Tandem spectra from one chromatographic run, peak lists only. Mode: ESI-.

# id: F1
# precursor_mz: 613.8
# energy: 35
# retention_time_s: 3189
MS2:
289.1 83 / 305.0 182 / 311.0 121 / 390.1 121 / 427.5 175
497.3 278 / 507.8 104 / 518.2 83 / 539.0 111 / 545.9 372
552.7 104 / 567.1 1000 / 568.0 395 / 569.0 255 / 575.0 295
595.3 537 / 596.1 257 / 613.7 322

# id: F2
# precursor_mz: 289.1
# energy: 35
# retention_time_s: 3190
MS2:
193.0 31 / 227.3 21 / 243.2 45 / 245.1 28 / 246.0 23
253.1 155 / 255.2 46 / 271.2 1000

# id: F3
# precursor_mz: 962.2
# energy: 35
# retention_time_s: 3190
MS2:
898.0 328 / 903.5 243 / 916.3 628 / 918.0 244 / 920.1 179
923.9 1000

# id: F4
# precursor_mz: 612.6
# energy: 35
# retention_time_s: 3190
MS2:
380.3 105 / 382.3 116 / 433.2 151 / 468.0 157 / 476.3 59
498.2 638 / 510.2 64 / 512.5 168 / 515.6 168 / 539.3 121
555.9 242 / 565.6 165 / 566.7 1000 / 574.3 196 / 584.5 173
594.0 394 / 595.2 812

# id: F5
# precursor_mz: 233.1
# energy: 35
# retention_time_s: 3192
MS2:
215.1 1000 / 217.2 20

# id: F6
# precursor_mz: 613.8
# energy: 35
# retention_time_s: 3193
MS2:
344.8 331 / 480.2 344 / 482.3 450 / 495.6 314 / 500.1 374
519.2 378 / 533.0 314 / 539.3 861 / 567.4 727 / 568.3 385
577.2 638 / 577.9 388 / 584.5 500 / 586.0 687 / 590.6 672
594.9 1000 / 595.6 558 / 599.4 489

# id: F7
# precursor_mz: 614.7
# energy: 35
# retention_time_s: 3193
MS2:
261.2 105 / 448.3 159 / 500.9 128 / 547.6 107 / 561.8 302
563.3 327 / 568.2 500 / 569.1 133 / 570.5 150 / 578.9 196
585.5 422 / 591.1 125 / 594.1 254 / 595.8 644 / 596.7 1000
597.5 275 / 600.0 408 / 605.2 576

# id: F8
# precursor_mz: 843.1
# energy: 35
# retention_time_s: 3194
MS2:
640.9 135 / 697.7 96 / 698.8 82 / 750.4 177 / 752.4 424
764.7 613 / 767.4 364 / 775.1 249 / 796.7 241 / 798.3 142
810.4 241 / 812.0 425 / 820.0 764 / 824.0 1000 / 825.1 169

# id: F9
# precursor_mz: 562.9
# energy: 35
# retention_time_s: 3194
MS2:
277.0 100 / 283.6 131 / 335.1 217 / 417.2 149 / 443.3 169
454.3 90 / 461.2 167 / 479.1 124 / 497.8 113 / 502.8 80
517.1 606 / 519.0 299 / 521.4 378 / 524.2 154 / 539.9 588
545.0 1000 / 553.6 178 / 562.9 106

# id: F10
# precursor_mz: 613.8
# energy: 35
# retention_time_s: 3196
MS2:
325.4 174 / 346.0 268 / 385.1 196 / 470.5 886 / 483.0 545
504.1 270 / 514.7 155 / 523.2 511 / 553.4 156 / 566.9 1000
567.7 237 / 570.1 398 / 573.0 808 / 586.1 260 / 589.3 494
591.0 398 / 595.5 692 / 604.1 170

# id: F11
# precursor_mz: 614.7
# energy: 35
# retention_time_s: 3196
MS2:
255.4 88 / 365.2 138 / 498.2 235 / 516.4 214 / 523.2 134
530.9 280 / 546.2 244 / 547.0 96 / 551.2 115 / 568.7 248
569.4 343 / 571.2 99 / 575.4 505 / 577.9 491 / 587.4 1000
596.2 236 / 598.0 86 / 606.4 295

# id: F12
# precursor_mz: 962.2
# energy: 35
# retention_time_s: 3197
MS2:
881.7 534 / 897.6 174 / 898.5 1000 / 900.3 198 / 916.2 583

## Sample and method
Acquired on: LTQ-FT (Thermo Fisher Scientific)
This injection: blank injection
Title: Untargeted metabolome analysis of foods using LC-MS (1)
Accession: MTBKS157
